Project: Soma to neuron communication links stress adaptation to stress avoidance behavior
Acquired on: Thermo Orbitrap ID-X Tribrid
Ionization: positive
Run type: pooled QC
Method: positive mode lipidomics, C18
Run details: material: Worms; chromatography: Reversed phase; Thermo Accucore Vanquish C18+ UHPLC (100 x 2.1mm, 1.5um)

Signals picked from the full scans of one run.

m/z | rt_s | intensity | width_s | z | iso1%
453.2093 | 43 | 6.3e5 | 6 | - | -
257.2223 | 43 | 5.3e5 | 12 | - | -
356.2695 | 43 | 5.3e5 | 9 | - | -
599.3689 | 43 | 5.2e5 | 6 | - | -
270.2175 | 43 | 4.4e5 | 6 | - | -
255.2066 | 43 | 3.9e5 | 14 | - | -
253.2273 | 43 | 3.8e5 | 9 | - | -
353.1452 | 43 | 2.9e5 | 6 | - | -
283.2379 | 43 | 2.8e5 | 12 | - | -
470.3011 | 43 | 2.4e5 | 6 | - | -
293.1728 | 43 | 2.2e5 | 24 | - | -
514.2991 | 43 | 2.0e5 | 11 | - | -
253.1910 | 43 | 1.6e5 | 12 | - | -
280.1630 | 45 | 1.7e6 | 5 | - | -
252.1317 | 45 | 1.6e6 | 6 | - | -
267.0603 | 45 | 1.6e6 | 6 | - | -
514.3162 | 45 | 1.5e6 | 8 | 1 | 28
270.2038 | 45 | 1.5e6 | 6 | - | -
321.1308 | 45 | 8.1e5 | 6 | - | -
258.2426 | 45 | 5.6e5 | 9 | - | -
268.1052 | 45 | 5.4e5 | 9 | - | -
409.1834 | 45 | 4.9e5 | 8 | - | -
328.2116 | 45 | 4.6e5 | 9 | - | -
482.2361 | 45 | 4.2e5 | 8 | - | -
251.1261 | 45 | 2.2e5 | 15 | - | -
293.1907 | 45 | 2.0e5 | 8 | - | -
496.3492 | 45 | 1.9e5 | 8 | - | -
401.1590 | 45 | 1.5e5 | 11 | - | -
261.1097 | 46 | 1.3e6 | 9 | - | -
289.1620 | 46 | 1.1e6 | 8 | - | -
272.1963 | 46 | 1.0e6 | 8 | - | -
305.1359 | 46 | 9.8e5 | 6 | - | -
272.2583 | 46 | 9.1e5 | 8 | - | -
329.0631 | 46 | 6.4e5 | 6 | - | -
314.1960 | 46 | 4.7e5 | 11 | - | -
285.2535 | 46 | 4.6e5 | 11 | - | -
382.2200 | 46 | 3.6e5 | 6 | - | -
385.3421 | 46 | 3.5e5 | 6 | - | -
258.1698 | 46 | 3.3e5 | 15 | - | -
265.1958 | 46 | 3.0e5 | 6 | - | -
259.1524 | 46 | 2.7e5 | 12 | - | -
269.1374 | 46 | 2.4e5 | 35 | - | -
340.7458 | 46 | 2.3e5 | 9 | - | -
283.2014 | 46 | 1.9e5 | 12 | - | -
585.3744 | 48 | 1.5e6 | 8 | 1 | 36
529.3846 | 48 | 1.3e6 | 8 | 1 | 35
300.2168 | 48 | 1.2e6 | 6 | - | -
314.2325 | 48 | 1.2e6 | 8 | - | -
270.2427 | 48 | 1.1e6 | 6 | - | -
278.1855 | 48 | 9.5e5 | 8 | 2 | 30
724.5104 | 48 | 7.6e5 | 8 | 1 | 60
386.2899 | 48 | 7.3e5 | 8 | - | -
298.2011 | 48 | 5.0e5 | 14 | - | -
284.2583 | 48 | 4.3e5 | 11 | - | -
274.2375 | 48 | 4.0e5 | 12 | - | -
288.2168 | 48 | 4.0e5 | 14 | - | -
267.1801 | 48 | 3.9e5 | 6 | - | -
427.1859 | 48 | 3.8e5 | 6 | - | -
315.2039 | 48 | 2.9e5 | 8 | - | -
295.2126 | 48 | 2.6e5 | 11 | - | -
295.2378 | 48 | 2.5e5 | 9 | - | -
281.2222 | 48 | 2.5e5 | 14 | - | -
281.2586 | 48 | 2.3e5 | 6 | - | -
299.2328 | 48 | 2.0e5 | 14 | - | -
251.2116 | 48 | 1.8e5 | 12 | - | -
252.1956 | 48 | 1.8e5 | 21 | - | -
629.4006 | 49 | 1.6e6 | 6 | 1 | 33
260.2218 | 49 | 1.5e6 | 6 | - | -
273.1669 | 49 | 1.2e6 | 9 | - | -
362.2536 | 49 | 8.3e5 | 6 | - | -
284.1855 | 49 | 7.6e5 | 9 | - | -
256.2270 | 49 | 7.1e5 | 15 | 1 | 18
602.3686 | 49 | 6.5e5 | 9 | 1 | 33
322.2116 | 49 | 5.6e5 | 5 | - | -
372.2743 | 49 | 5.2e5 | 18 | - | -
630.3749 | 49 | 4.4e5 | 8 | - | -
290.2324 | 49 | 4.4e5 | 12 | - | -
281.1747 | 49 | 3.4e5 | 46 | - | -
259.2015 | 49 | 3.3e5 | 12 | - | -
342.2273 | 49 | 2.7e5 | 20 | - | -
289.1410 | 49 | 2.7e5 | 9 | - | -
254.1750 | 49 | 2.4e5 | 14 | - | -
252.2321 | 49 | 1.9e5 | 21 | - | -
267.2065 | 49 | 1.9e5 | 11 | - | -
299.2692 | 49 | 1.5e5 | 12 | - | -
399.1548 | 51 | 1.5e6 | 8 | - | -
643.4163 | 51 | 1.4e6 | 9 | 1 | 27
258.2062 | 51 | 1.2e6 | 9 | 1 | 18
266.2324 | 51 | 4.9e5 | 6 | - | -
297.1418 | 51 | 3.5e5 | 9 | - | -
260.1854 | 51 | 3.4e5 | 9 | - | -
268.2117 | 51 | 3.3e5 | 9 | - | -
254.2113 | 51 | 2.7e5 | 21 | - | -
294.1694 | 51 | 2.6e5 | 9 | - | -
274.2011 | 51 | 2.6e5 | 20 | - | -
284.2218 | 51 | 2.5e5 | 15 | - | -
257.1858 | 51 | 2.1e5 | 17 | - | -
285.2171 | 51 | 2.0e5 | 17 | - | -
330.1911 | 51 | 1.9e5 | 18 | - | -
363.1946 | 51 | 1.9e5 | 6 | - | -
304.2480 | 51 | 1.6e5 | 15 | - | -
272.1492 | 51 | 1.5e5 | 15 | - | -
252.2168 | 52 | 8.8e5 | 8 | - | -
743.4324 | 52 | 7.5e5 | 11 | 1 | 51
406.7851 | 52 | 7.2e5 | 12 | 2 | 41
347.2481 | 52 | 6.6e5 | 9 | - | -
256.2086 | 52 | 5.7e5 | 8 | - | -
255.1590 | 52 | 5.2e5 | 15 | - | -
456.7930 | 52 | 5.1e5 | 9 | - | -
372.2197 | 52 | 5.1e5 | 6 | - | -
269.1745 | 52 | 4.7e5 | 34 | - | -
271.1903 | 52 | 3.8e5 | 23 | - | -
289.2484 | 52 | 3.6e5 | 8 | - | -
812.5627 | 52 | 3.4e5 | 9 | - | -
298.2376 | 52 | 2.3e5 | 23 | - | -
266.2114 | 52 | 2.1e5 | 15 | - | -
318.2637 | 52 | 1.9e5 | 14 | - | -
344.2793 | 52 | 1.8e5 | 12 | - | -
307.1899 | 52 | 1.8e5 | 12 | - | -
326.2324 | 52 | 1.7e5 | 9 | - | -
322.2012 | 52 | 1.7e5 | 9 | - | -
441.7880 | 52 | 1.7e5 | 9 | - | -
328.2480 | 54 | 5.7e5 | 9 | - | -
302.2324 | 54 | 5.0e5 | 9 | - | -
286.2375 | 54 | 4.4e5 | 14 | - | -
293.2110 | 54 | 4.2e5 | 9 | - | -
256.1906 | 54 | 4.1e5 | 14 | - | -
251.1642 | 54 | 4.1e5 | 21 | - | -
409.2806 | 54 | 3.7e5 | 6 | - | -
257.1746 | 54 | 2.7e5 | 18 | - | -
326.2687 | 54 | 2.6e5 | 15 | - | -
270.2790 | 54 | 2.5e5 | 6 | - | -
423.3218 | 54 | 2.4e5 | 12 | - | -
486.3056 | 54 | 2.3e5 | 8 | - | -
384.2744 | 54 | 2.1e5 | 12 | - | -
270.1699 | 54 | 1.8e5 | 12 | - | -
486.3169 | 54 | 1.6e5 | 8 | - | -
511.4103 | 55 | 1.6e6 | 8 | 1 | 31
272.2219 | 55 | 7.8e5 | 11 | - | -
250.1801 | 55 | 4.6e5 | 8 | - | -
499.3738 | 55 | 4.5e5 | 11 | 1 | 41
316.2481 | 55 | 4.3e5 | 17 | - | -
634.2943 | 55 | 3.6e5 | 6 | - | -
306.2062 | 55 | 3.2e5 | 12 | - | -
341.2322 | 55 | 2.1e5 | 14 | - | -
400.3054 | 55 | 1.9e5 | 15 | - | -
434.7797 | 57 | 9.1e5 | 14 | 2 | 44
316.2382 | 57 | 6.8e5 | 11 | - | -
288.2532 | 57 | 6.0e5 | 11 | - | -
598.3737 | 57 | 5.9e5 | 12 | - | -
379.2700 | 57 | 4.2e5 | 9 | - | -
300.2532 | 57 | 3.5e5 | 20 | - | -
730.4423 | 57 | 3.5e5 | 6 | - | -
279.1954 | 57 | 3.1e5 | 32 | - | -
334.2223 | 57 | 2.6e5 | 14 | - | -
359.2063 | 57 | 2.4e5 | 11 | - | -
264.1593 | 57 | 1.8e5 | 15 | - | -
370.2586 | 57 | 1.7e5 | 14 | - | -
605.2855 | 59 | 7.0e5 | 8 | 1 | 35
515.3951 | 59 | 6.8e5 | 8 | - | -
621.3718 | 59 | 5.8e5 | 9 | 1 | 46
267.1953 | 59 | 5.0e5 | 34 | - | -
698.3895 | 59 | 4.8e5 | 11 | - | -
297.2059 | 59 | 3.7e5 | 28 | - | -
262.2011 | 59 | 3.6e5 | 14 | - | -
299.1852 | 59 | 3.5e5 | 17 | - | -
325.2372 | 59 | 3.4e5 | 52 | - | -
868.5524 | 59 | 3.1e5 | 8 | - | -
279.0933 | 59 | 2.9e5 | 6 | - | -
350.2172 | 59 | 1.6e5 | 14 | - | -
503.3110 | 60 | 1.4e6 | 15 | - | -
574.2856 | 60 | 1.1e6 | 9 | 1 | 31
255.1953 | 60 | 9.3e5 | 18 | 1 | 18
368.3521 | 60 | 7.0e5 | 6 | - | -
352.2329 | 60 | 4.6e5 | 8 | - | -
467.2500 | 60 | 4.4e5 | 9 | - | -
440.2116 | 60 | 3.9e5 | 6 | - | -
257.2110 | 60 | 3.2e5 | 12 | - | -
339.2528 | 60 | 3.1e5 | 65 | - | -
285.2058 | 60 | 2.4e5 | 18 | - | -
358.2949 | 60 | 2.1e5 | 28 | - | -
367.2476 | 60 | 1.9e5 | 11 | - | -
313.2007 | 60 | 1.8e5 | 14 | - | -
428.2273 | 60 | 1.7e5 | 9 | - | -
434.2742 | 60 | 1.6e5 | 11 | - | -
287.1752 | 62 | 7.6e5 | 9 | - | -
701.3794 | 62 | 6.0e5 | 9 | 1 | 42
269.2109 | 62 | 5.9e5 | 17 | - | -
419.3012 | 62 | 5.0e5 | 6 | - | -
330.2638 | 62 | 3.9e5 | 17 | - | -
267.1591 | 62 | 3.2e5 | 81 | - | -
340.2118 | 62 | 2.7e5 | 14 | - | -
295.1541 | 62 | 2.6e5 | 11 | - | -
299.2215 | 62 | 2.5e5 | 12 | - | -
505.3180 | 62 | 2.4e5 | 9 | - | -
263.2003 | 62 | 2.3e5 | 15 | - | -
351.2527 | 62 | 2.0e5 | 15 | - | -
386.1807 | 62 | 1.9e5 | 8 | - | -
414.3210 | 62 | 1.8e5 | 14 | - | -
369.2632 | 62 | 1.7e5 | 8 | - | -
